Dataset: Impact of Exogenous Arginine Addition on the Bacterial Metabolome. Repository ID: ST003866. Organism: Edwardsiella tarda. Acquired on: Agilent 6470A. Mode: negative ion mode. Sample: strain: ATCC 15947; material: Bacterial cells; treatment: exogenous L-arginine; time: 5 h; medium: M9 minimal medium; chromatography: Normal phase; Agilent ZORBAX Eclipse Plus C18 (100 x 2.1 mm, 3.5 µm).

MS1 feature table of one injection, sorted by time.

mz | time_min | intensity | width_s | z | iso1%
223.119 | 5.13 | 8.3e5 | 4 | - | -
808.120 | 5.13 | 7.2e5 | 6 | 1 | 30
335.097 | 5.13 | 4.4e5 | 3 | - | -
651.815 | 5.13 | 3.9e5 | 4 | 2 | 80
752.274 | 5.13 | 3.5e5 | 3 | - | -
109.028 | 5.13 | 3.4e5 | 5 | - | -
195.029 | 5.14 | 6.1e5 | 6 | - | -
414.546 | 5.14 | 5.0e5 | 6 | - | -
830.103 | 5.14 | 4.6e5 | 6 | - | -
289.092 | 5.14 | 4.3e5 | 4 | - | -
276.054 | 5.14 | 4.1e5 | 4 | - | -
234.044 | 5.14 | 3.8e5 | 4 | - | -
875.852 | 5.15 | 4.6e5 | 4 | 2 | 75
603.313 | 5.15 | 4.5e5 | 4 | - | -
204.123 | 5.15 | 4.0e5 | 3 | - | -
392.113 | 5.15 | 3.9e5 | 4 | - | -
112.962 | 5.15 | 3.5e5 | 24 | - | -
220.083 | 5.15 | 3.2e5 | 4 | - | -
264.074 | 5.16 | 1.7e6 | 4 | - | -
323.088 | 5.16 | 8.1e5 | 7 | - | -
184.061 | 5.16 | 6.4e5 | 6 | - | -
731.169 | 5.16 | 6.1e5 | 6 | 1 | 28
493.241 | 5.16 | 4.9e5 | 5 | 2 | 60
750.136 | 5.17 | 2.5e6 | 5 | 1 | 32
204.052 | 5.17 | 1.7e6 | 9 | - | -
436.108 | 5.17 | 8.8e5 | 4 | - | -
269.078 | 5.17 | 8.5e5 | 4 | - | -
450.163 | 5.17 | 7.5e5 | 4 | - | -
911.461 | 5.17 | 4.6e5 | 4 | 2 | 95
818.123 | 5.17 | 3.8e5 | 5 | - | -
677.253 | 5.18 | 1.9e6 | 4 | 1 | 29
737.312 | 5.18 | 5.5e5 | 4 | 1 | 44
451.183 | 5.18 | 3.9e5 | 6 | - | -
464.278 | 5.19 | 2.0e6 | 22 | 1 | 25
781.065 | 5.19 | 6.9e5 | 15 | 1 | 36
806.134 | 5.19 | 4.5e5 | 4 | - | -
671.344 | 5.19 | 4.5e5 | 4 | 2 | 75
662.356 | 5.19 | 4.2e5 | 4 | 2 | 52
920.461 | 5.19 | 3.9e5 | 3 | 1 | 43
635.280 | 5.20 | 2.5e6 | 4 | 2 | 66
281.025 | 5.20 | 1.4e6 | 5 | - | -
267.051 | 5.20 | 8.4e5 | 7 | 1 | 16
429.110 | 5.20 | 8.3e5 | 5 | - | -
803.396 | 5.20 | 7.5e5 | 4 | 1 | 49
716.323 | 5.20 | 7.3e5 | 4 | - | -
220.047 | 5.20 | 6.5e5 | 4 | - | -
111.008 | 5.20 | 4.4e5 | 21 | - | -
380.146 | 5.20 | 4.3e5 | 4 | - | -
496.155 | 5.20 | 4.2e5 | 4 | - | -
310.931 | 5.20 | 4.2e5 | 23 | - | -
646.271 | 5.20 | 3.7e5 | 4 | 2 | 86
112.963 | 5.20 | 3.4e5 | 7 | - | -
234.063 | 5.21 | 2.0e6 | 4 | 1 | 10
293.151 | 5.21 | 7.7e5 | 4 | - | -
187.060 | 5.21 | 6.9e5 | 6 | - | -
279.098 | 5.21 | 5.9e5 | 4 | - | -
190.073 | 5.21 | 5.2e5 | 4 | - | -
157.010 | 5.21 | 5.1e5 | 9 | - | -
203.056 | 5.21 | 4.9e5 | 5 | - | -
588.264 | 5.21 | 4.7e5 | 4 | - | -
422.157 | 5.21 | 4.6e5 | 4 | - | -
256.045 | 5.21 | 3.3e5 | 4 | - | -
828.873 | 5.21 | 3.3e5 | 3 | 2 | 92
226.965 | 5.21 | 3.2e5 | 15 | - | -
330.157 | 5.22 | 2.3e6 | 4 | 1 | 16
229.033 | 5.22 | 1.7e6 | 6 | 1 | 9
573.782 | 5.22 | 4.7e5 | 4 | 2 | 64
126.055 | 5.22 | 3.9e5 | 4 | - | -
113.006 | 5.22 | 3.8e5 | 11 | - | -
518.262 | 5.22 | 3.6e5 | 3 | - | -
304.066 | 5.23 | 4.0e5 | 4 | - | -
408.177 | 5.24 | 1.9e6 | 5 | 1 | 19
875.392 | 5.24 | 7.7e5 | 4 | 1 | 42
767.408 | 5.24 | 4.4e5 | 4 | - | -
112.989 | 5.24 | 3.7e5 | 16 | - | -
173.071 | 5.24 | 3.2e5 | 2 | - | -
176.997 | 5.25 | 2.1e6 | 27 | - | -
446.168 | 5.25 | 1.2e6 | 4 | - | -
411.127 | 5.25 | 6.8e5 | 4 | - | -
746.376 | 5.25 | 5.7e5 | 4 | 1 | 43
681.365 | 5.25 | 4.9e5 | 4 | 2 | 59
305.968 | 5.25 | 3.3e5 | 5 | - | -
458.157 | 5.25 | 3.2e5 | 4 | - | -
780.438 | 5.26 | 9.8e5 | 5 | 1 | 42
429.013 | 5.26 | 6.9e5 | 13 | 2 | 34
636.809 | 5.26 | 6.0e5 | 4 | 2 | 67
654.354 | 5.26 | 4.8e5 | 4 | 2 | 67
376.187 | 5.26 | 4.6e5 | 6 | - | -
433.136 | 5.26 | 4.5e5 | 4 | - | -
598.249 | 5.26 | 4.2e5 | 4 | - | -
463.529 | 5.26 | 3.8e5 | 3 | - | -
440.149 | 5.26 | 3.4e5 | 4 | - | -
599.304 | 5.26 | 3.4e5 | 4 | - | -
832.079 | 5.28 | 2.6e6 | 5 | 1 | 27
861.032 | 5.28 | 1.7e6 | 15 | 1 | 34
804.355 | 5.28 | 1.6e6 | 4 | 1 | 40
850.089 | 5.28 | 1.2e6 | 5 | 1 | 27
436.108 | 5.28 | 1.1e6 | 4 | - | -
514.287 | 5.28 | 6.9e5 | 4 | - | -
854.061 | 5.28 | 6.4e5 | 5 | - | -
